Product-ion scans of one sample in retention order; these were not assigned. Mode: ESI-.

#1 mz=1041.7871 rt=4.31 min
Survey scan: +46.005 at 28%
# +++ (above 30% of base peak)
228.064 424.013
# ++ (5-30%)
130.086 156.985 254.963 326.043 352.948 450.916 451.922 452.902 453.907 548.900 549.901 550.886 551.899 552.884 646.882 647.851 648.874 649.873
# + (below 5%)
229.063 327.043 353.954 354.920 355.950 450.883 453.934 551.863 650.851 745.851 746.842 746.880 747.825 747.837 748.832 844.811

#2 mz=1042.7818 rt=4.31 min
# +++ (above 30% of base peak)
352.945 450.919 452.917 550.890 552.910 648.874 650.869
# ++ (5-30%)
156.992 158.991 228.064 254.966 256.962 326.040 353.951 354.933 356.932 424.013 451.925 451.943 453.907 453.928 454.911 548.880 548.903 549.894 551.883 551.906 646.882 647.872 647.897 649.887 688.806 744.839 746.834 748.851 786.783

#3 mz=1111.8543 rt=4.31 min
# +++ (above 30% of base peak)
352.937 424.013 450.919 521.996 548.893 550.893 619.961 621.974 648.867 717.939 719.951 817.931
# ++ (5-30%)
156.992 228.062 230.053 256.969 326.033 354.943 355.950 426.012 451.919 452.914 453.925 523.998 524.848 620.965 622.833 646.867 647.872 650.876 720.803 746.857 815.911 818.787 915.901 953.836

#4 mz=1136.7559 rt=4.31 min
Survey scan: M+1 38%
# +++ (above 30% of base peak)
450.922 548.890 646.867 744.854 842.807
# ++ (5-30%)
352.940 940.814
# + (below 5%)
59.009 156.985 228.064 254.959 254.970 353.943 354.933 418.252 452.917 521.977 547.169 549.884 550.883 621.946 647.861 648.852 648.874 717.932 719.928 745.825 745.851 745.863 746.861 817.911 843.815 843.856 1038.741 1038.786 1038.813

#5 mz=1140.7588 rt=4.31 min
# +++ (above 30% of base peak)
450.922 548.890 550.903 646.871 648.874 650.873 746.842 748.855 846.797
# ++ (5-30%)
156.992 254.975 352.934 354.943 452.926 454.917 550.939 551.896 552.884 552.920 646.842 647.865 647.890 649.866 744.839 744.881 747.837 786.779 842.832 842.868 844.807 884.762 940.792 942.771 942.806 944.761 944.818

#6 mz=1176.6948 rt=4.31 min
# +++ (above 30% of base peak)
784.782 882.765 980.720
# ++ (5-30%)
352.948 452.926 548.880 548.919 588.828 646.871 646.892 648.867 686.798 686.820 744.854 846.793 883.751 883.776 981.763 1016.732 1078.689 1078.735
# + (below 5%)
354.935 450.913 490.847 503.820 549.894 550.886 551.916 552.917 717.917 744.808 746.826 748.863 782.305 820.734 842.795

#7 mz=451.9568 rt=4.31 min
# +++ (above 30% of base peak)
59.015 156.992
# ++ (5-30%)
60.019 157.995 158.993

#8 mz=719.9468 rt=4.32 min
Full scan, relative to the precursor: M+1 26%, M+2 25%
# +++ (above 30% of base peak)
156.992 228.062
# ++ (5-30%)
130.088 158.988 229.069 230.061 254.968 326.043 328.035 328.901 352.948 354.941 424.013 426.021
# + (below 5%)
59.012 131.093 132.945 157.992 230.925 231.062 256.964 294.894 310.930 327.038 365.974 392.878 392.903 394.875 394.900 425.012 426.862 463.946 521.987 523.979 524.005 561.910

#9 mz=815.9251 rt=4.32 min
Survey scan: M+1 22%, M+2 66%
# +++ (above 30% of base peak)
156.994 228.060 326.040 424.013
# ++ (5-30%)
130.088 254.972 352.945 450.916 521.990
# + (below 5%)
59.013 132.943 158.988 229.065 230.066 230.930 256.962 328.035 328.048 353.941 354.944 422.683 425.006 426.021 463.955 520.344 522.982 619.950

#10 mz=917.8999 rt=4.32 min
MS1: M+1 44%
# +++ (above 30% of base peak)
156.988 228.067 352.940 424.016 523.985
# ++ (5-30%)
130.083 132.948 158.988 229.063 230.061 254.968 326.045 328.035 328.893 330.907 354.954 356.942 426.018 426.874 426.894 427.013 428.010 428.874 450.919 452.905 522.003 524.857 524.999 525.988 526.846 619.961 621.964 623.949 623.987 624.833 661.903

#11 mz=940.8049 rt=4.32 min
# +++ (above 30% of base peak)
352.940 450.916 548.893
# ++ (5-30%)
156.992 254.964 646.868
# + (below 5%)
59.017 353.946 424.005 426.021 451.928 549.898 744.850

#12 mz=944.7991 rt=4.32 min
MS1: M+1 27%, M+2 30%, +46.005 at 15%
# +++ (above 30% of base peak)
156.990 352.940 354.946 450.919 452.923 548.893 550.906
# ++ (5-30%)
158.984 254.968 256.953 356.934 451.913 453.917 454.914 551.900 552.880 590.832 646.871 648.849 650.862 688.803 786.768
# + (below 5%)
157.999 255.965 351.840 353.938 355.950 356.916 449.488 455.904 549.904 588.805 646.832 686.784 688.825 786.792

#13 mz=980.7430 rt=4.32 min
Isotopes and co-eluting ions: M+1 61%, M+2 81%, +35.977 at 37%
# +++ (above 30% of base peak)
588.822 686.802
# ++ (5-30%)
156.992 352.945 354.946 450.925 452.917 490.841 548.913 687.819 784.779
# + (below 5%)
254.961 256.964 353.946 354.965 355.948 392.872 450.943 451.919 454.878 454.899 548.880 550.877 550.897 552.880 589.828 646.868 650.876 684.657 687.797 722.801 724.785 784.838 785.751 785.795 882.778

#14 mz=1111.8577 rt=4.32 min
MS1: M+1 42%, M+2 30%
# +++ (above 30% of base peak)
423.999 424.010 450.910 521.990 522.009 523.969 523.992 550.890 588.825 619.961 621.960 621.985 622.815 648.870 717.939 719.944 720.804 817.903 818.767 915.864
# ++ (5-30%)
228.069 352.942 354.941 424.034 426.009 452.914 522.995 524.845 548.883 588.808 622.857 686.813 719.910 746.854 818.807 913.887

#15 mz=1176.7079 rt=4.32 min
# +++ (above 30% of base peak)
686.802 784.775 882.757 980.711
# ++ (5-30%)
450.922 490.841 521.993 550.897 588.828 588.856 619.964 621.992 686.857 719.929 746.846 817.931 882.691 883.785 918.770 920.743 981.750 1078.699 1078.726 1078.750
# + (below 5%)
352.940 354.933 424.002 452.917 521.964 548.877 549.904 619.943 621.932 648.860 719.951 719.970

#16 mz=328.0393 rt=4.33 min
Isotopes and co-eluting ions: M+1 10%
# +++ (above 30% of base peak)
130.090
# ++ (5-30%)
59.013
# + (below 5%)
114.978 131.091 132.091 132.945

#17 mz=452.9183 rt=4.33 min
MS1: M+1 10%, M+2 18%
# +++ (above 30% of base peak)
59.014 156.990
# ++ (5-30%)
158.988
# + (below 5%)
61.019 130.088 157.995

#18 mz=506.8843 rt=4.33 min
# +++ (above 30% of base peak)
156.990 158.988
# ++ (5-30%)
59.014
# + (below 5%)
157.994 212.083

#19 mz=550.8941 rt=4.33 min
# +++ (above 30% of base peak)
156.990
# ++ (5-30%)
59.013 158.988
# + (below 5%)
157.992 254.966 256.962

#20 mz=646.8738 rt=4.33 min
# +++ (above 30% of base peak)
156.990
# ++ (5-30%)
254.966 352.940
# + (below 5%)
59.014 158.993

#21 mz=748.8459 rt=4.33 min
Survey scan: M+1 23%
# +++ (above 30% of base peak)
156.992
# ++ (5-30%)
158.988 254.966 256.967 352.945 354.936
# + (below 5%)
59.014 157.992 255.970 258.971 353.952 355.948 356.934 392.884 394.869 450.916 452.914 454.923 490.853 492.851 590.835

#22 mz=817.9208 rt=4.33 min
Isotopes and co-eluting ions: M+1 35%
# +++ (above 30% of base peak)
156.990 228.065 352.945 354.933 424.013 426.018
# ++ (5-30%)
130.086 158.986 230.064 254.972 326.040 328.035 328.898 423.990 450.919 452.923 521.990 523.992 561.920
# + (below 5%)
59.015 132.943 229.061 256.960 327.041 328.880 356.937 392.861 392.889 425.012 426.868 463.937 463.955 490.869 492.848 522.998 524.832

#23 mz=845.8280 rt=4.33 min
# +++ (above 30% of base peak)
156.992 254.964 352.945 353.949 354.941 450.919 452.914
# ++ (5-30%)
59.015 130.086 157.994 158.989 159.964 228.058 230.064 255.972 256.960 326.043 328.043 328.896 355.940 356.948 424.010 426.009 451.934 453.923 454.914 490.853 492.851 523.982 550.890 550.926 551.867 551.900 588.835 589.821 590.832

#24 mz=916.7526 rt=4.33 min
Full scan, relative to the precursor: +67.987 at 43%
# +++ (above 30% of base peak)
156.988 328.898 424.013 426.015 426.871 450.913 451.925 522.992 524.841 622.808
# ++ (5-30%)
130.094 157.994 228.058 254.966 255.965 326.035 327.036 352.945 353.941 354.930 355.950 392.878 425.021 427.013 452.917 453.920 521.980 523.982 524.986 525.840 548.903 550.877 550.903 622.959 720.800 720.951

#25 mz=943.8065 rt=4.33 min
# +++ (above 30% of base peak)
156.990 352.942 353.944 354.938 450.913 451.919 452.917 453.917 550.890 551.896
# ++ (5-30%)
157.992 158.991 228.069 254.961 256.964 328.896 355.945 356.929 424.013 425.021 426.874 449.506 454.905 454.929 524.848 548.906 549.901 552.900 590.821 646.857 646.875 647.862 648.863 649.844 649.870 688.803

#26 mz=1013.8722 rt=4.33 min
# +++ (above 30% of base peak)
156.994 352.940 354.941 424.013 426.006 450.913 521.990 523.992 550.903 619.968 621.960 717.943 719.944
# ++ (5-30%)
228.065 228.077 254.970 326.035 328.891 353.936 451.922 452.914 453.938 522.992 524.835 524.857 548.873 548.897 549.898 550.883 621.929 622.812 622.854 648.863 719.883 720.811 817.923

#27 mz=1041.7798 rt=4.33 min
# +++ (above 30% of base peak)
156.987 352.940 353.936 354.941 355.950 450.910 451.925 452.911 453.920 521.993 548.887 549.888 550.887 551.903 622.822 646.875 647.869 648.867 649.862 746.815 747.833 747.856
# ++ (5-30%)
228.050 228.075 254.968 352.966 424.031 523.985 552.864 621.957 649.841 650.876 744.866 745.836 748.844 785.810

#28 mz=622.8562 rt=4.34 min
# +++ (above 30% of base peak)
132.948 156.989 328.886
# ++ (5-30%)
59.012 130.083 131.090 157.994 158.986 228.063 229.070 230.057 230.921 231.047 231.069
# + (below 5%)
255.961 326.025 327.857 352.938

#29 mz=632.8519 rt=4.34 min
# +++ (above 30% of base peak)
141.014 142.975 156.990 229.063 339.018
# ++ (5-30%)
59.012 130.082 131.090 132.942 157.990 158.986 228.061 230.057 230.917 231.056 238.994 239.000 240.953 241.029 241.038 244.014 254.964 328.876 328.909 336.970 338.930 338.974 376.893

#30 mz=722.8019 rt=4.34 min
# +++ (above 30% of base peak)
132.948 134.944 156.987 228.067 230.926 328.896 330.900 426.880 428.883
# ++ (5-30%)
130.088 141.011 158.988 229.076 230.072 231.035 231.067 232.916 233.055 254.968 256.967 327.041 338.920 338.990 352.927 368.824 368.843 428.839 464.810 466.805 466.814 466.966 524.819 526.827 562.794

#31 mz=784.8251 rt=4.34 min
# +++ (above 30% of base peak)
392.873 490.848
# ++ (5-30%)
156.990 294.906 588.836
# + (below 5%)
59.012 59.020 158.984 229.059 230.921 232.916 316.731 328.904 330.884 352.948 390.909 428.868 489.324 491.851 491.885 526.840 589.812 686.784

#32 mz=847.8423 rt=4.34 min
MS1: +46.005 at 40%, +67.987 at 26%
# +++ (above 30% of base peak)
156.992 158.991 256.969 352.943 354.931 355.935 392.876 452.915 453.920 490.851 588.816
# ++ (5-30%)
59.017 157.990 254.966 255.966 257.961 294.899 353.926 353.941 356.938 357.926 392.845 393.882 450.905 452.894 452.945 454.918 455.913 491.854 492.820 492.855 493.838 494.841 547.828 589.822 591.823

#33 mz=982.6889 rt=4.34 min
# +++ (above 30% of base peak)
588.822 590.822 686.814 688.808 786.781
# ++ (5-30%)
158.986 353.939 392.862 490.851 492.839 589.825 591.827 644.783 688.749 742.755 742.786 784.768 784.792 840.721
# + (below 5%)
156.980 254.975 352.922 354.931 356.951 392.887 453.920 454.915 492.811 592.818 687.768 687.831 689.800 694.613 784.819 787.774 822.725

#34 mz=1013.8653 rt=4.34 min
# +++ (above 30% of base peak)
156.990 352.938 424.014 426.018 450.919 521.997 523.996 619.976 621.964 688.808 719.941 720.793 757.893
# ++ (5-30%)
228.061 254.980 326.041 354.931 425.987 426.871 452.909 523.009 524.848 548.897 550.884 588.816 590.832 622.823 622.985 646.876 648.846 659.885 659.921 686.799 717.933 717.971 817.932

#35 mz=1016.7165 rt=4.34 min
# +++ (above 30% of base peak)
428.880 524.839 524.868 526.849 622.806 622.862 624.827 720.952 722.779
# ++ (5-30%)
132.945 156.989 228.065 326.031 328.886 330.889 330.905 352.938 354.918 355.945 424.014 426.013 426.871 428.013 428.860 452.921 521.984 523.983 524.005 526.875 621.961 622.967 660.784 719.964 720.771 820.748 820.780

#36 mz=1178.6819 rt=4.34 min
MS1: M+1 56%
# +++ (above 30% of base peak)
786.781 882.750 882.775 884.768 982.707
# ++ (5-30%)
156.994 352.938 425.018 428.871 450.919 452.909 524.836 524.990 526.843 621.947 622.834 686.807 688.808 719.948 720.944 722.802 784.800 784.827 786.836 840.717 882.767 884.672 885.750 922.664 922.728 938.670 938.739 980.717 982.646 982.742 1020.698

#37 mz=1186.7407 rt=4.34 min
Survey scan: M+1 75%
# +++ (above 30% of base peak)
156.994 254.966 256.962 352.927 352.946 450.905 548.894 786.769 794.731 884.747 892.714 892.857 930.830 930.864 940.815 982.742 990.687 990.811 990.833 1038.770 1088.655

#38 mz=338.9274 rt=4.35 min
# +++ (above 30% of base peak)
59.017 241.040
# ++ (5-30%)
44.999 129.056 130.067 141.017 142.973
# + (below 5%)
156.999

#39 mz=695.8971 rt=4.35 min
# +++ (above 30% of base peak)
130.067 134.942 156.989 204.023 228.061 230.062 241.038 352.940 399.985 401.963 499.942
# ++ (5-30%)
59.010 130.090 156.999 205.997 262.044 299.122 303.985 330.902 342.013 401.974 402.092 497.946 499.911

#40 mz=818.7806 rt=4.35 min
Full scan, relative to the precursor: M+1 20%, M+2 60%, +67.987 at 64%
# +++ (above 30% of base peak)
132.945 228.067 328.894 426.877
# ++ (5-30%)
59.013 130.086 131.092 156.994 157.992 158.991 206.021 229.070 230.062 230.928 231.065 254.968 326.033 328.033 329.036 352.943 353.955 355.948 392.878 424.002 425.024 426.004 427.014 450.914 464.940 464.970 490.854 523.009 524.842 524.987 561.944 562.938

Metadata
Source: Homo sapiens
Mass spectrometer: ABI Sciex 6600 TripleTOF
Study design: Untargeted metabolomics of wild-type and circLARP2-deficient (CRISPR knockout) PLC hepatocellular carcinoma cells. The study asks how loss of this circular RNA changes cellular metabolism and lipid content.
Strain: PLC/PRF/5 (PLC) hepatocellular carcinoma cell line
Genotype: wild type
Material: Cultured cells
This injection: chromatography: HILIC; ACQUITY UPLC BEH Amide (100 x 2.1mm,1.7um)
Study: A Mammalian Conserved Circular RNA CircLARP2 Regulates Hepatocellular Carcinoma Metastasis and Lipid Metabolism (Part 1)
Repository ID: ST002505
